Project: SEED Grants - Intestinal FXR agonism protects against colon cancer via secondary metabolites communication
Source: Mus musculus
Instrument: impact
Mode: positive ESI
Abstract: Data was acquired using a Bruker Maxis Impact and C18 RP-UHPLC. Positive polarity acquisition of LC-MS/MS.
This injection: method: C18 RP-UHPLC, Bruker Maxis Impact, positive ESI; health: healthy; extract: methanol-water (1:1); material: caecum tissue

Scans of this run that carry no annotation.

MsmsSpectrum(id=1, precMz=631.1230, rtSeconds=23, peak_mz=[406.162, 368.097, 367.094, 318.007, 259.073, 193.031, 175.025, 147.109, 147.078, 132.104], int=[14, 14, 34, 15, 12, 35, 100, 13, 17, 25])

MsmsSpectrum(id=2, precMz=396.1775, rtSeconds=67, peak_mz=[249.124, 231.097, 213.086, 187.108, 186.093, 146.067, 136.075, 120.082, 110.076, 102.056], int=[27, 14, 13, 13, 12, 11, 17, 100, 14, 12])

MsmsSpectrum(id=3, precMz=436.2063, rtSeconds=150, peak_mz=[323.124, 275.174, 204.137, 163.095, 162.092, 146.062, 128.071, 120.082, 112.113, 110.068], int=[24, 26, 7, 20, 100, 6, 8, 19, 26, 5])

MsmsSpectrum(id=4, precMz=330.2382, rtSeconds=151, peak_mz=[240.110, 185.162, 159.092, 149.060, 137.079, 136.075, 130.089, 120.081, 119.048, 91.055], int=[7, 7, 9, 13, 7, 100, 6, 13, 14, 9])

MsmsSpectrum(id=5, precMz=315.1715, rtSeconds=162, peak_mz=[315.170, 216.124, 215.118, 214.112, 174.077, 173.071, 130.063, 110.070, 105.032, 98.096], int=[56, 14, 100, 6, 5, 4, 4, 3, 4, 4])

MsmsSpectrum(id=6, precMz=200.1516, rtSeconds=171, peak_mz=[189.133, 160.064, 158.086, 157.074, 156.102, 130.089, 130.068, 96.938, 84.082, 82.063], int=[19, 22, 100, 43, 26, 26, 29, 29, 36, 19])

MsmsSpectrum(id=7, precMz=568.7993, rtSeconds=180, peak_mz=[329.179, 302.153, 245.131, 229.132, 218.143, 217.135, 199.141, 175.114, 172.114, 147.110], int=[26, 33, 55, 26, 38, 100, 23, 25, 73, 26])

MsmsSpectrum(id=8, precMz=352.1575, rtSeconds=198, peak_mz=[220.084, 188.073, 170.060, 154.160, 153.042, 147.060, 146.060, 144.082, 120.081, 103.053], int=[6, 13, 6, 6, 5, 6, 100, 8, 32, 5])

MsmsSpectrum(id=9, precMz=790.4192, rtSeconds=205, peak_mz=[787.383, 781.433, 697.870, 644.335, 593.315, 404.199, 315.198, 188.108, 187.107, 185.097], int=[11, 12, 23, 15, 24, 14, 11, 15, 100, 15])

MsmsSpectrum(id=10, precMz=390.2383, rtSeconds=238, peak_mz=[353.245, 219.078, 185.068, 158.059, 157.075, 147.084, 146.093, 140.146, 132.042, 130.063], int=[23, 37, 22, 63, 37, 16, 33, 15, 29, 100])

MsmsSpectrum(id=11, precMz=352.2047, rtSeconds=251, peak_mz=[352.204, 240.184, 239.140, 238.134, 237.127, 221.111, 185.102, 159.118, 144.043, 101.059], int=[100, 7, 10, 100, 45, 8, 7, 9, 12, 8])

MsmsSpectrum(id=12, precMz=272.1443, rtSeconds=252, peak_mz=[272.145, 270.133, 257.122, 256.114, 244.115, 243.104, 209.175, 178.080, 134.105, 118.986], int=[100, 2, 3, 10, 9, 12, 3, 3, 2, 2])

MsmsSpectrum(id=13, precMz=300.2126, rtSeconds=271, peak_mz=[254.206, 190.100, 188.088, 185.129, 181.099, 142.085, 129.070, 128.068, 120.080, 100.074], int=[8, 5, 9, 10, 5, 55, 9, 100, 5, 39])

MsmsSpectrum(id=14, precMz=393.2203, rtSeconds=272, peak_mz=[393.223, 391.203, 209.128, 173.133, 158.094, 155.082, 149.025, 129.069, 119.084, 103.053], int=[100, 26, 16, 15, 19, 15, 15, 20, 19, 15])

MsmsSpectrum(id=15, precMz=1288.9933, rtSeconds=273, peak_mz=[1289.011, 416.250, 415.248, 397.235, 392.159, 298.172, 263.134, 219.130, 211.143, 197.126], int=[37, 32, 100, 12, 13, 34, 11, 47, 15, 23])

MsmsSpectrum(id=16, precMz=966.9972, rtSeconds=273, peak_mz=[415.248, 298.168, 219.130, 211.141, 199.183, 197.126, 183.147, 169.131, 136.075, 120.081], int=[100, 29, 67, 25, 18, 51, 28, 28, 30, 34])

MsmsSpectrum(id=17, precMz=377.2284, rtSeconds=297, peak_mz=[377.228, 359.261, 169.100, 159.116, 152.142, 143.086, 131.086, 119.083, 117.071, 106.076], int=[100, 9, 13, 12, 9, 11, 16, 14, 11, 9])

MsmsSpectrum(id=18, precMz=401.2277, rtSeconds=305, peak_mz=[401.227, 399.203, 383.214, 187.114, 143.084, 131.084, 121.098, 120.081, 110.099, 109.101], int=[100, 15, 12, 8, 10, 13, 14, 13, 9, 9])

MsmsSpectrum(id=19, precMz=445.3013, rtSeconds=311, peak_mz=[445.302, 443.262, 270.206, 269.194, 253.197, 252.193, 153.098, 153.040, 137.047, 133.103], int=[100, 7, 8, 7, 8, 7, 8, 8, 10, 7])

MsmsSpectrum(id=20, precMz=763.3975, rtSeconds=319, peak_mz=[411.167, 410.164, 409.160, 407.238, 379.246, 378.232, 377.229, 376.213, 375.211, 129.103], int=[2, 22, 100, 2, 2, 3, 18, 2, 12, 3])

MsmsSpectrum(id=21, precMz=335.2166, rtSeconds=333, peak_mz=[335.216, 145.101, 143.084, 139.071, 131.086, 121.100, 115.053, 109.106, 107.086, 91.053], int=[100, 21, 22, 26, 35, 24, 27, 24, 22, 32])

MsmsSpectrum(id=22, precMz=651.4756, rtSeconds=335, peak_mz=[339.240, 338.235, 337.231, 337.100, 336.219, 335.216, 334.204, 333.200], int=[2, 19, 100, 2, 10, 48, 1, 1])

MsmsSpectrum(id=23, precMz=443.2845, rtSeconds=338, peak_mz=[443.285, 425.276, 369.189, 240.152, 213.157, 203.180, 189.163, 171.117, 163.144, 120.080], int=[100, 14, 18, 13, 13, 14, 17, 24, 12, 13])

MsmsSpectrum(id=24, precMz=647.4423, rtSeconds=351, peak_mz=[338.234, 337.231, 337.102, 336.219, 335.215], int=[1, 13, 1, 18, 100])

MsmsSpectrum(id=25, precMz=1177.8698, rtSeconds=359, peak_mz=[786.586, 785.583, 767.578, 393.297, 376.287, 375.285, 359.281, 358.278, 357.274, 339.265], int=[4, 10, 3, 2, 3, 16, 4, 25, 100, 6])

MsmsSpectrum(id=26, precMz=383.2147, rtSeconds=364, peak_mz=[383.214, 365.306, 281.107, 197.093, 175.149, 164.143, 150.094, 131.084, 119.084, 91.053], int=[100, 21, 14, 8, 8, 10, 12, 17, 14, 12])

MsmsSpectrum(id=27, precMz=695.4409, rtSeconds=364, peak_mz=[385.230, 384.217, 383.215, 362.236, 361.231, 360.217, 359.216, 357.195, 337.229, 333.200], int=[4, 6, 31, 6, 53, 14, 100, 2, 15, 3])

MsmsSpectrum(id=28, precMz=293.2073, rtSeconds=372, peak_mz=[293.208, 291.275, 251.191, 250.185, 249.180, 151.109, 121.057, 119.083, 107.048, 95.049], int=[100, 27, 8, 13, 53, 41, 9, 10, 14, 8])

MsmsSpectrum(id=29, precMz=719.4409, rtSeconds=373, peak_mz=[387.248, 386.231, 385.229, 384.219, 383.213, 381.195, 362.231, 361.230, 360.219, 359.215], int=[3, 3, 21, 25, 100, 3, 3, 18, 8, 40])

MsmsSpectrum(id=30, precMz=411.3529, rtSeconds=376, peak_mz=[411.353, 394.328, 147.112, 135.117, 131.087, 130.085, 129.101, 112.074, 95.084, 84.081], int=[51, 4, 38, 4, 8, 100, 48, 4, 5, 45])

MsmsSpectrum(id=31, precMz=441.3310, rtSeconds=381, peak_mz=[439.358, 423.335, 422.332, 381.312, 380.311, 175.116, 158.090, 130.096, 116.069, 112.086], int=[100, 6, 18, 13, 33, 33, 37, 6, 15, 8])

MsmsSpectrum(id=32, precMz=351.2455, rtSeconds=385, peak_mz=[351.245, 349.316, 335.296, 334.325, 333.321, 332.309, 331.306, 151.120, 150.110, 149.106], int=[8, 16, 2, 7, 18, 23, 100, 8, 8, 45])

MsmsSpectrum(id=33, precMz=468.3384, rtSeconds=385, peak_mz=[468.340, 466.324, 240.095, 184.071, 181.024, 149.095, 124.999, 110.073, 105.109, 104.107], int=[28, 15, 6, 100, 9, 8, 16, 5, 5, 31])

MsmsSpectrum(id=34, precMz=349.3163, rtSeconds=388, peak_mz=[349.317, 334.325, 333.320, 332.309, 331.305, 164.130, 163.120, 151.119, 150.111, 149.105], int=[22, 2, 8, 20, 100, 2, 3, 4, 16, 69])

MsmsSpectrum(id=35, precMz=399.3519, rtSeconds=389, peak_mz=[338.264, 298.299, 297.293, 296.290, 239.231], int=[4, 2, 16, 100, 1])

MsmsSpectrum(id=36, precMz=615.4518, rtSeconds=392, peak_mz=[525.337, 322.236, 321.226, 320.224, 319.220, 317.202, 302.216, 301.208, 277.082], int=[2, 1, 2, 23, 100, 2, 3, 17, 2])

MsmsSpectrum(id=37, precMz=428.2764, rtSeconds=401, peak_mz=[365.282, 364.279, 319.278, 318.275, 290.243, 189.160, 175.145, 166.051, 149.025, 102.054], int=[23, 100, 4, 20, 3, 3, 3, 26, 17, 4])

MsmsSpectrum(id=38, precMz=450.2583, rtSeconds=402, peak_mz=[450.256, 435.233, 387.263, 386.260, 359.238, 302.167, 262.139, 188.032, 152.029, 124.035], int=[100, 6, 18, 85, 13, 13, 6, 37, 9, 8])

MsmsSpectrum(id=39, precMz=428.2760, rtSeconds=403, peak_mz=[366.284, 365.282, 364.279, 319.277, 318.275, 290.246, 189.160, 166.051, 149.024, 102.055], int=[3, 25, 100, 4, 20, 4, 4, 36, 19, 5])

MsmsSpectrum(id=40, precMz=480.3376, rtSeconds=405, peak_mz=[480.337, 240.096, 185.073, 184.070, 181.023, 166.059, 124.998, 104.106, 98.984, 86.095], int=[40, 16, 5, 100, 21, 3, 32, 44, 3, 7])

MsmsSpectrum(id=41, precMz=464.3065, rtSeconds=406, peak_mz=[464.308, 446.296, 426.364, 390.271, 364.315, 311.309, 310.305, 293.298, 292.295, 155.007], int=[6, 6, 5, 7, 6, 5, 29, 21, 100, 6])

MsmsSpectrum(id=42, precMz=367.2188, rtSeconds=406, peak_mz=[365.343, 351.180, 349.345, 348.341, 347.337, 264.262, 152.127, 151.121, 109.075, 107.085], int=[17, 6, 6, 20, 100, 9, 10, 49, 8, 4])

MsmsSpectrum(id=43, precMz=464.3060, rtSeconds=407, peak_mz=[464.308, 446.296, 426.368, 390.273, 369.189, 311.309, 310.305, 293.299, 292.296, 170.154], int=[9, 6, 10, 10, 7, 8, 32, 25, 100, 8])

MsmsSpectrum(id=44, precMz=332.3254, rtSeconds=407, peak_mz=[332.326, 330.309, 241.269, 240.264, 177.136, 172.117, 149.057, 135.091, 92.056, 91.054], int=[46, 9, 12, 100, 3, 3, 9, 3, 3, 42])

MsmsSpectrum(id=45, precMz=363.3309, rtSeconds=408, peak_mz=[363.330, 347.331, 346.323, 345.321, 164.127, 163.120, 151.118, 150.111, 149.105], int=[15, 4, 19, 100, 1, 2, 2, 11, 62])

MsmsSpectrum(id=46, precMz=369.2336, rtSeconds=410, peak_mz=[351.184, 325.322, 324.320, 306.310, 256.258, 187.150, 175.132, 133.101, 109.073, 106.051], int=[13, 22, 100, 26, 30, 9, 13, 11, 8, 11])

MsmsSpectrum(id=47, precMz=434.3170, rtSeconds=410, peak_mz=[434.316, 416.305, 322.238, 322.194, 321.236, 320.249, 303.227, 302.237, 154.084, 135.078], int=[100, 3, 4, 2, 18, 2, 2, 3, 2, 4])

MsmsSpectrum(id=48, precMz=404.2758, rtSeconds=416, peak_mz=[341.282, 340.278, 294.275, 264.259, 166.052, 165.053, 149.026, 136.078, 133.098, 109.099], int=[25, 100, 24, 9, 29, 6, 13, 6, 4, 4])

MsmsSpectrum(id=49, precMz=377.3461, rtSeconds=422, peak_mz=[377.347, 362.353, 361.351, 360.341, 359.336, 339.215, 163.118, 150.111, 149.105, 123.114], int=[17, 2, 4, 20, 100, 2, 2, 8, 44, 1])

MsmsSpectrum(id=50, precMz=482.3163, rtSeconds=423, peak_mz=[482.323, 343.308, 342.301, 341.298, 311.308, 310.306, 267.262, 201.147, 184.065, 155.008], int=[2, 2, 21, 100, 6, 27, 3, 2, 2, 4])

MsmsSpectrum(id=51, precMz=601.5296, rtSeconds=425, peak_mz=[283.258, 266.251, 265.248, 247.237, 177.161, 163.145, 153.125, 149.130, 139.109, 135.115], int=[73, 19, 100, 77, 17, 18, 15, 21, 15, 16])

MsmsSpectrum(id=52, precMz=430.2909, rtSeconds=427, peak_mz=[367.297, 366.293, 325.321, 324.319, 321.294, 320.290, 292.258, 166.051, 149.025, 134.026], int=[25, 100, 8, 11, 4, 21, 6, 34, 22, 3])

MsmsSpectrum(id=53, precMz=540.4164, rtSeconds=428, peak_mz=[540.416, 366.330, 342.318, 341.318, 340.315, 300.284, 284.262, 283.259, 123.115, 102.091], int=[19, 6, 2, 24, 100, 3, 6, 42, 12, 5])

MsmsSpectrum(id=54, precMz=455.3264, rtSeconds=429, peak_mz=[455.326, 453.341, 436.316, 391.292, 390.298, 381.318, 364.282, 363.282, 149.022, 115.035], int=[100, 4, 1, 1, 2, 1, 1, 3, 1, 8])

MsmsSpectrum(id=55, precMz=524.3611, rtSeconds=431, peak_mz=[524.361, 507.352, 506.349, 341.298, 258.104, 185.073, 184.070, 124.998, 104.105, 86.096], int=[15, 2, 4, 5, 2, 5, 100, 4, 14, 2])

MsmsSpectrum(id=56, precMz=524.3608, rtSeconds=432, peak_mz=[524.361, 506.352, 341.298, 258.104, 185.071, 184.070, 124.998, 105.108, 104.106, 86.095], int=[11, 4, 4, 3, 5, 100, 7, 1, 14, 1])

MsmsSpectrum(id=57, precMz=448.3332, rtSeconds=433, peak_mz=[182.077, 167.088, 166.083, 166.054, 165.051, 149.058, 137.076, 136.073, 121.082, 120.079], int=[5, 4, 61, 6, 13, 5, 8, 10, 11, 100])

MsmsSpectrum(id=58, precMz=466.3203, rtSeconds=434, peak_mz=[466.319, 448.309, 392.285, 313.323, 312.320, 295.313, 294.310, 165.051, 155.008, 136.073], int=[6, 4, 5, 5, 21, 20, 100, 4, 4, 6])

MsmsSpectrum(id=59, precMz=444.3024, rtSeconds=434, peak_mz=[183.082, 182.078, 166.055, 165.052, 147.042, 137.076, 136.073, 123.042, 119.047, 91.053], int=[3, 33, 8, 70, 13, 8, 100, 16, 11, 3])

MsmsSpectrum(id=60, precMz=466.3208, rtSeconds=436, peak_mz=[466.320, 392.284, 313.327, 312.321, 295.314, 294.310, 182.078, 165.052, 155.008, 136.074], int=[5, 4, 4, 25, 20, 100, 5, 6, 4, 9])
